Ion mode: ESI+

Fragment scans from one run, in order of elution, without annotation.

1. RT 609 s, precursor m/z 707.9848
706.1499/100  707.9880/86  697.4936/14  705.5506/12  309.2806/11  583.3726/9  667.1146/8  683.4916/7
696.7704/7  687.4337/7

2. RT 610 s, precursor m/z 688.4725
685.4464/100  685.9736/78  686.4498/65  688.4700/49  686.1326/9  283.2627/6  685.2292/5  663.4417/4
670.9030/4  686.3394/3

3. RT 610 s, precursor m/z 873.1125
873.1141/100  870.1226/7  869.6740/5  870.6393/5  871.2754/5  730.0356/4  708.0058/4  841.0065/4
613.3614/4  705.5118/4

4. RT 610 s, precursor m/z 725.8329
685.4369/100  725.8234/60  686.4459/28  723.4822/25  371.2500/11  443.3045/9  723.6076/9  687.4236/9
723.2951/9  663.4595/9

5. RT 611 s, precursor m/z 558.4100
558.4099/100  223.0938/10  281.2956/9  117.0983/8  175.1350/7  199.1714/7  555.2396/7  555.3391/7
237.0812/7  515.0634/6

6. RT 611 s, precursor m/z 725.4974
725.4941/100  685.4326/52  686.4514/20  723.5105/12  723.6075/11  344.9042/10  679.4695/10  383.1376/9
685.0699/9  380.7407/8

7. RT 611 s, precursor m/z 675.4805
675.4769/100  672.4649/54  673.4779/23  672.9619/20  309.2791/13  416.2750/13  313.2783/11  672.0073/11
672.1265/11  673.3250/11

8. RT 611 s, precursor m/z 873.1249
873.1141/100  870.6245/13  871.5859/6  326.3212/6  871.2593/6  217.0944/6  871.1221/5  571.3790/5
746.3077/5  265.1686/4

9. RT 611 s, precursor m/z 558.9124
558.9134/100  557.4080/27  281.2948/13  108.0852/7  555.8578/6  265.1047/6  193.1134/6  215.1497/6
434.1281/5  169.0862/5

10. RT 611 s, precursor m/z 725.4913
725.4927/100  685.4351/74  686.4410/28  723.4939/14  86.1042/11  663.4691/11  460.4277/10  720.5612/10
722.4020/9  184.0262/9

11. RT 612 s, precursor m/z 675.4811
672.9603/100  675.4813/60  672.4570/59  673.4727/31  673.2786/19  672.7812/18  467.8148/16  645.1344/13
117.9588/12  645.4013/12

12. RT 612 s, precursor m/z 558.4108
558.4098/100  555.2816/5  556.3674/4  117.0893/3  555.3329/3  556.3176/3  337.1741/3  550.5970/3
316.1738/2  343.3065/2

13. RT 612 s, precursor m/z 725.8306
725.8291/100  685.4381/26  686.4427/16  723.4967/9  663.9329/7  724.1823/7  325.2214/6  473.9724/6
688.4532/6  582.4031/5

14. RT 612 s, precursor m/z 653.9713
653.9730/100  650.9999/18  398.3029/17  651.9738/17  311.2874/15  650.9089/15  648.3300/15  203.0623/13
634.1254/13  652.3592/13

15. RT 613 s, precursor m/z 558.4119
558.4085/100  516.0143/3  175.1342/3  197.0591/3  282.2740/3  255.1323/2  283.2723/2  350.1971/2
448.4690/2  391.2176/2

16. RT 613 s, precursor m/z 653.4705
653.4689/100  650.4440/29  650.9451/19  651.4485/14  311.2949/10  650.9985/10  651.3792/9  195.1266/9
623.9290/9  417.2193/8

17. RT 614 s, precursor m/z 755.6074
755.6058/100  753.5134/36  752.5017/27  753.0020/26  752.0062/24  753.7827/21  753.2628/20  751.5064/20
754.0242/17  675.9731/9

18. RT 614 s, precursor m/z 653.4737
653.4703/100  651.4495/32  650.4597/19  650.4462/15  650.9444/11  616.3940/8  393.3075/6  650.8779/6
344.9233/6  385.1948/6

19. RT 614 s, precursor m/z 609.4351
606.9168/100  205.0416/53  606.4313/53  607.5557/52  607.4079/49  443.2359/45  137.0648/44  357.0311/44
443.7994/44  379.0093/42

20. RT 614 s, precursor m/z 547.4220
298.3486/100  545.3862/51  193.1327/32  161.0794/30  155.9918/28  305.1464/25  494.0206/25  321.1644/22
544.3795/22  118.9633/21

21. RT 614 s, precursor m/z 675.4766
675.4866/100  672.9666/48  672.4653/48  673.4636/26  673.1139/14  444.9783/14  641.4077/12  673.5078/12
307.9589/12  446.9732/12

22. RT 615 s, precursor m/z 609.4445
609.4429/100  606.9208/16  606.4494/15  85.1034/14  525.0021/12  214.1716/11  573.4747/11  607.8635/11
607.4888/10  115.1115/10

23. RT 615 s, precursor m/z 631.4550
631.4615/100  629.3216/28  629.9375/27  628.9346/25  627.4980/22  306.9827/21  401.2850/20  173.0821/19
263.0950/16  629.4058/15

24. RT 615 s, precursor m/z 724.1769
685.4301/100  686.4374/60  447.2929/32  722.0043/32  273.1820/30  718.9025/23  654.0515/22  327.1471/20
438.7922/20  607.3883/19

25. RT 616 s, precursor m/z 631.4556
631.4557/100  629.4165/13  629.9433/12  629.3692/11  628.4248/7  629.5060/7  628.4664/6  556.2623/6
595.9748/6  81.0309/5

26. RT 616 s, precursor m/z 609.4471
609.4406/100  607.4523/8  607.5416/7  556.5198/7  181.0413/6  321.2096/6  433.1839/5  607.3113/5
227.2369/5  473.4469/5

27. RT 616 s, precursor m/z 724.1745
685.4442/100  724.1786/65  684.0147/36  721.4932/33  721.9754/28  721.5830/27  641.4282/26  721.0056/25
607.5392/24  681.2984/24

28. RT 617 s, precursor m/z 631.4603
631.4592/100  629.4055/16  629.4482/16  629.2909/9  628.4671/9  628.4191/8  628.3080/7  89.0609/7
628.9274/7  365.0011/6

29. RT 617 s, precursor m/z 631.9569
631.9606/100  628.7744/12  629.3260/9  630.4485/8  629.4351/8  628.4481/7  321.1245/6  217.1028/6
461.0034/6  628.9460/6

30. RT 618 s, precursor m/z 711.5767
711.5743/100  709.4995/20  175.1341/11  707.9761/11  709.9727/11  233.1741/10  313.1945/10  124.9437/8
564.7096/8  709.8082/8
